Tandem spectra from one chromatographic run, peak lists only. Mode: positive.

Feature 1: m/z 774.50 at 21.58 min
162.9545 5
184.0720 52
185.0755 9
708.4695 8
735.4302 5
739.4683 14
740.4695 7
751.5690 13
752.5634 8
753.5796 7
754.5449 7
755.5439 6
756.5513 38
757.5528 21
758.5644 23
759.5767 11
760.5832 100
761.5867 53
762.5902 18
763.5825 5
764.5280 4
766.5536 8
767.5480 38
768.5609 32
769.5657 23
770.5583 18
771.5661 6
772.5599 15

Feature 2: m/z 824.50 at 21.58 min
162.9548 3
184.0725 28
185.0754 4
761.4418 6
762.4563 3
765.4734 4
769.4769 3
785.4500 12
786.4531 6
789.4751 3
800.5405 7
801.5427 4
802.5359 5
804.5508 12
805.5534 9
806.5667 100
807.5698 61
808.5753 27
809.5831 7
810.5967 29
811.6037 20
812.6147 13
813.6148 5
818.5129 10
819.5083 7
820.5235 31
821.5228 14
822.5394 17

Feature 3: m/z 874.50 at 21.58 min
184.0742 16
590.3583 17
599.5041 88
600.5028 52
627.5407 17
791.4973 20
798.5320 25
799.5576 22
806.5483 18
807.5927 18
850.5736 100
851.5743 65
852.5652 26
853.5768 21
854.5663 22
855.5728 24
856.5606 40
857.5472 37
858.5897 22
859.5445 39
860.5312 44
861.5168 15
862.5461 27
866.5280 26
868.5276 42
870.5356 49
871.5414 37
872.5556 62

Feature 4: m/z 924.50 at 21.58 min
590.3590 55
625.5211 98
626.5302 51
627.5337 100
628.5439 55
798.5484 42
844.5256 96
845.5312 65
848.5571 40
900.6091 33
901.5140 56
902.5007 90
903.5043 77
904.4990 64
905.4839 72
906.2521 35
906.4722 30
906.5273 39
907.5128 48
909.5367 86
915.6588 32
917.4492 31
918.4518 50
919.4720 83
920.4728 64
921.4712 32
922.5034 33
924.5074 94

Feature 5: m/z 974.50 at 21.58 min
590.3602 32
767.5543 39
768.5684 24
769.5645 28
782.5788 22
798.5394 47
799.5490 25
820.5217 25
821.4943 25
824.5707 28
844.5182 93
845.5242 99
848.5525 24
898.2399 24
950.5574 46
952.4467 33
953.6251 24
955.4323 47
959.4224 34
960.3601 24
961.4539 56
962.4497 69
963.4781 100
964.5056 41
966.4797 34
968.3928 33
971.5231 40
972.6655 30

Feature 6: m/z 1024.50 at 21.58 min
590.3554 100
695.3961 66
767.5410 68
768.5280 35
769.5984 36
794.5065 50
798.5264 90
818.5052 40
822.5621 46
844.5336 81
845.5139 50
945.4960 55
1001.6126 54
1002.3857 38
1003.5767 38
1004.1495 38
1005.7205 44
1006.4292 40
1013.3900 34
1013.7118 34
1014.6874 51
1015.5482 42
1019.5378 82
1020.3760 55
1020.5931 44
1021.7321 46
1022.5396 40
1022.7021 46

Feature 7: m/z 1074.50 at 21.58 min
590.3514 87
741.5198 40
767.5424 58
768.5208 43
794.4814 44
795.5110 40
798.5446 60
844.5186 100
846.5130 84
946.1526 43
947.4686 36
961.4778 48
965.4537 40
1051.2765 46
1052.5957 71
1053.3525 50
1054.3319 79
1059.5052 63
1060.6862 48
1061.7206 46
1062.6488 50
1063.6571 42
1067.2347 50
1067.6266 58
1068.6650 79
1069.3425 44
1069.6504 42
1072.6603 34

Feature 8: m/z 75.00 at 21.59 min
50.0144 2
51.0227 4
53.0004 16
53.0377 5
55.0527 6
56.0483 5
57.0565 1
59.0482 100
60.0495 7
60.0792 6
61.0272 13
65.0379 3
69.0439 14
70.0625 4
72.0792 10
73.0660 1

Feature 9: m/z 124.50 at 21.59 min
55.0552 10
58.0666 44
59.0504 80
59.0735 18
60.0477 10
61.0420 7
65.0390 40
66.0429 7
67.0539 8
70.0673 11
72.0817 18
73.0652 25
77.0393 15
89.0611 11
91.0567 13
92.0509 8
94.0596 9
106.0657 14
107.0688 14
108.0754 14
109.0115 9
114.0908 24
117.0597 8
118.0879 100
119.0872 13
120.0800 11
121.0293 27
122.0983 23

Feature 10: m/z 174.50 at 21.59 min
57.0696 10
77.0414 7
79.0539 6
81.0715 7
89.0639 7
91.0557 6
93.0646 7
102.0922 13
105.0698 9
107.0824 8
112.8974 10
118.0854 8
120.0812 7
133.0649 7
135.0429 13
135.1040 8
144.0820 7
149.0241 32
150.0267 6
156.0432 7
158.0972 9
158.1553 100
159.1591 11
160.1068 8
163.0429 9
165.0798 7
170.0950 11
172.1101 8

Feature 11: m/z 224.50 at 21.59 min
55.0547 11
57.0709 12
95.0856 15
112.8946 15
119.0871 11
121.0283 13
133.0999 12
135.1197 12
141.0029 13
145.1007 24
149.0244 100
158.0278 11
159.0660 28
161.0983 15
175.1469 11
177.1270 11
203.0567 13
203.1466 11
205.1604 71
206.1652 21
208.1740 11
213.1265 12
214.0920 15
217.1065 21
217.1574 13
219.1768 19
220.1837 33
222.1168 16

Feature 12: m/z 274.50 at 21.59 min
57.0696 3
71.0834 1
81.0691 1
95.0842 1
112.8931 2
121.0270 5
149.0230 100
150.0262 14
151.0270 1
197.1225 1
201.0461 2
205.0873 7
206.0905 1
235.1702 1
241.1134 1
251.2041 1
256.1802 1
256.2998 8
257.3061 2
269.2307 2
270.2837 6
271.1964 1

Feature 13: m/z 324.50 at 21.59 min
57.0686 13
81.0687 11
95.0845 11
107.0806 9
112.8949 10
121.1001 14
123.1156 9
133.0992 10
135.1155 12
145.0979 9
147.0806 12
147.1161 10
151.0943 13
221.1532 16
239.2350 23
249.1835 11
257.2448 10
287.2354 13
304.2971 13
305.2466 98
306.2497 18
307.2448 9
311.2542 9
312.3623 72
313.2722 100
313.3630 11
314.2744 33
322.2750 13

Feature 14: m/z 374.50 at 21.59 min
86.0966 38
112.8949 15
132.1015 99
133.0937 19
149.0240 72
151.0965 13
195.1227 27
266.9979 13
299.1667 17
305.2460 15
338.3395 62
339.3482 21
348.3278 22
353.2671 42
354.2687 18
356.3162 18
357.0766 12
361.3263 13
362.2704 22
363.3106 17
365.1834 100
366.1872 22
367.1851 16
368.3150 16
368.3952 18
369.2542 25
369.3916 15
371.3203 20

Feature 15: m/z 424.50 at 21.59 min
112.8931 8
129.0184 11
133.0860 14
139.0017 8
157.0101 8
185.0813 14
239.1464 17
259.1526 11
269.1934 7
363.2981 8
381.3127 41
382.3167 18
399.3228 10
403.3035 16
407.3341 8
411.3046 10
413.2271 8
415.1713 8
415.3041 22
416.3112 49
417.3345 100
418.2366 8
418.3353 36
419.2527 9
419.3427 12
421.2576 7
421.3510 19
422.3526 10

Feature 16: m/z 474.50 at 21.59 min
112.8948 19
133.0862 24
177.1118 20
283.1774 29
341.0178 43
391.3489 21
411.3106 40
417.3404 22
419.3471 27
429.0876 44
429.3218 78
430.3224 29
445.1145 41
446.1173 23
453.3451 25
454.3870 31
456.2861 24
459.1772 21
459.3063 67
461.3179 25
464.3608 21
465.3076 26
465.3755 79
466.3859 23
469.3115 100
470.2439 34
470.3143 22
471.2422 20

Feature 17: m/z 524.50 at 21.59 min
104.1064 15
133.0850 15
147.0644 16
149.0587 49
167.0700 29
184.0728 47
281.0516 72
282.0493 24
283.0484 13
419.3542 78
420.3573 33
475.4120 100
476.4195 35
503.1088 25
503.3311 45
504.1109 15
504.3368 27
505.3333 26
506.3476 31
507.2962 13
507.3520 14
508.5843 22
509.4025 34
510.3763 39
517.3475 15
519.1423 21
520.3360 17
522.5970 36

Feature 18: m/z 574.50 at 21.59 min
104.1069 10
184.0733 28
185.0771 3
369.3425 2
371.2268 2
463.4055 2
503.2555 2
515.3110 7
516.3116 2
531.2831 8
532.2882 3
534.3920 11
535.3933 6
539.4255 2
550.6314 12
551.3894 4
551.6361 7
552.4048 100
553.4090 43
554.4087 11
555.4092 3
556.4423 2
562.3294 9
563.3279 2
569.3109 1
569.4315 8
570.4528 9
571.4562 3

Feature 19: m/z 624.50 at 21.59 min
184.0725 25
221.0829 21
355.0714 72
356.0717 23
499.2379 23
555.3099 17
600.5076 25
603.4077 17
603.5344 22
605.4475 16
605.5378 19
606.4498 91
607.4554 72
609.4525 41
610.1860 100
610.4525 21
611.1882 73
611.3641 45
612.1841 41
612.3661 18
613.1910 19
614.4710 58
615.4741 16
618.4871 16
619.2734 25
619.4017 15
620.4634 21
621.4106 23

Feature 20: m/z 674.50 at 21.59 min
184.0744 14
259.1706 17
267.1256 32
323.1880 55
324.1870 16
365.1859 24
381.1593 40
382.1625 14
415.1785 28
433.1882 36
471.2381 31
472.2408 13
489.2478 45
490.2540 14
527.3029 52
528.3043 23
545.3108 100
546.3148 37
583.3615 12
601.3732 43
602.3760 22
651.4631 12
657.4360 35
658.4335 13
659.4329 11
663.4484 32
664.4547 22
665.4572 10

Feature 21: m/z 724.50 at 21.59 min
184.0722 100
185.0757 13
381.1591 7
590.3575 4
666.4819 3
682.4567 8
684.4539 3
692.4856 3
701.3980 4
701.5547 4
702.5422 4
703.4996 3
703.5724 44
704.5731 24
705.5803 15
706.5417 13
707.3856 5
707.5029 10
708.3967 5
708.5012 3
709.4682 3
717.4418 3
717.5857 8
718.5524 9
719.5593 8
720.5762 5
721.5351 6
722.5141 3

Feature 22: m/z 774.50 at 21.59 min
162.9544 5
184.0722 52
185.0754 11
708.4696 6
723.4727 5
739.4667 12
740.4694 6
751.5714 15
752.5715 8
753.5641 6
754.5347 9
755.5319 6
756.5535 38
757.5540 21
758.5678 25
759.5732 13
760.5832 100
761.5865 58
762.5878 19
763.5927 5
764.5582 5
766.5454 7
767.5453 37
768.5588 31
769.5596 22
770.5662 16
771.5460 10
772.5809 8

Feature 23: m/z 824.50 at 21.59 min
162.9563 4
184.0734 27
185.0776 4
761.4490 5
765.4827 4
769.4677 4
785.4555 12
786.4594 7
787.4595 3
800.5482 8
801.5380 4
802.5330 5
804.5557 11
805.5538 10
806.5688 100
807.5724 61
808.5767 28
809.5787 9
810.5973 32
811.6036 18
812.6150 11
813.6194 6
816.5815 3
818.5113 12
819.5190 8
820.5263 34
821.5276 17
822.5361 19

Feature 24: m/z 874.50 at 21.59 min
590.3566 19
599.5085 100
600.5029 44
603.5444 23
625.5209 20
627.5323 24
798.5396 27
806.5662 24
811.4633 15
850.5541 89
851.5729 55
851.6353 15
852.5712 40
854.5724 32
855.5668 15
856.5496 43
858.5663 26
859.5627 38
860.5354 44
861.5352 32
862.5438 23
863.5742 14
866.5076 17
868.5385 35
869.5309 31
870.5337 59
871.5470 30
872.5571 63

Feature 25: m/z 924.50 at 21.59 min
590.3594 31
591.3698 19
625.5217 100
626.5173 39
627.5358 94
628.5361 49
824.5646 18
828.5789 16
844.5274 49
845.5331 27
887.5682 22
900.6096 19
901.5260 25
902.4980 30
903.5013 20
904.4785 22
905.5446 16
906.5026 27
907.5226 38
908.5380 17
909.5483 37
910.5573 26
914.5963 19
915.4236 16
919.4797 57
920.4610 29
921.4800 21
924.5012 38

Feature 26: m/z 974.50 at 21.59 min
590.3562 33
767.5416 22
768.5567 30
769.5446 27
782.5811 20
820.5184 29
821.5013 20
824.5491 24
828.5468 21
844.5202 93
845.5296 40
846.5160 21
951.4505 29
955.3977 20
956.1602 21
957.6302 30
958.1081 27
960.4308 26
961.4539 79
961.5580 31
962.4597 56
963.4658 100
964.1476 23
964.4642 65
965.4992 47
967.5184 28
968.6771 28
972.4433 21

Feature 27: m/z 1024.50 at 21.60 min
381.1548 39
590.3579 80
767.5806 44
794.5081 47
798.5622 50
799.5344 41
821.5287 55
824.5565 39
844.5229 100
845.5295 42
963.4905 47
1001.5467 53
1002.3313 82
1004.3976 53
1004.9943 71
1005.4429 46
1007.4548 73
1007.5879 44
1008.5815 70
1010.0607 39
1011.3851 77
1015.5588 58
1017.3667 48
1018.3918 61
1020.3738 39
1022.1655 68
1022.3687 39
1022.7847 66

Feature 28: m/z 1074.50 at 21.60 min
590.3615 73
591.3577 67
767.5281 54
767.5671 37
768.5508 50
769.5456 58
798.5322 74
799.5290 38
820.5266 77
821.5361 73
824.5701 45
844.5272 100
845.5048 50
848.5333 39
946.1643 39
963.4790 37
1011.4435 52
1052.7432 43
1054.3104 92
1057.6123 43
1065.3259 56
1066.3525 75
1067.6528 63
1068.2914 39
1068.6448 54
1068.8203 44
1069.3417 61
1069.6749 73

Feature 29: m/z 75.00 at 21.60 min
50.0129 1
51.0224 3
52.0302 1
53.0010 13
53.0366 4
54.0008 2
55.0530 3
58.0443 1
58.0617 3
58.8697 4
59.0484 100
60.0465 6
60.0798 4
61.0293 10
63.0246 1
65.0386 5
69.0447 6
70.0622 5
72.0791 2
73.0610 3

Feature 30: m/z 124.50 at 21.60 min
55.0555 14
58.0663 51
59.0497 100
59.0720 20
60.0500 11
61.0296 13
61.0656 11
65.0395 56
66.0450 8
70.0669 13
72.0814 9
73.0638 22
77.0393 15
79.0538 16
91.0550 19
93.0364 8
107.0782 12
108.0758 12
109.0133 11
112.8970 13
114.0925 18
115.0563 8
118.0875 95
119.0871 13
120.0855 9
121.0304 31
121.0898 20
122.0981 24

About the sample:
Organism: Homo sapiens
MS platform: TripleTOF 5600+
Material: serum
Clinical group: NASH without carcinoma
Method: SWATH positive mode
Study: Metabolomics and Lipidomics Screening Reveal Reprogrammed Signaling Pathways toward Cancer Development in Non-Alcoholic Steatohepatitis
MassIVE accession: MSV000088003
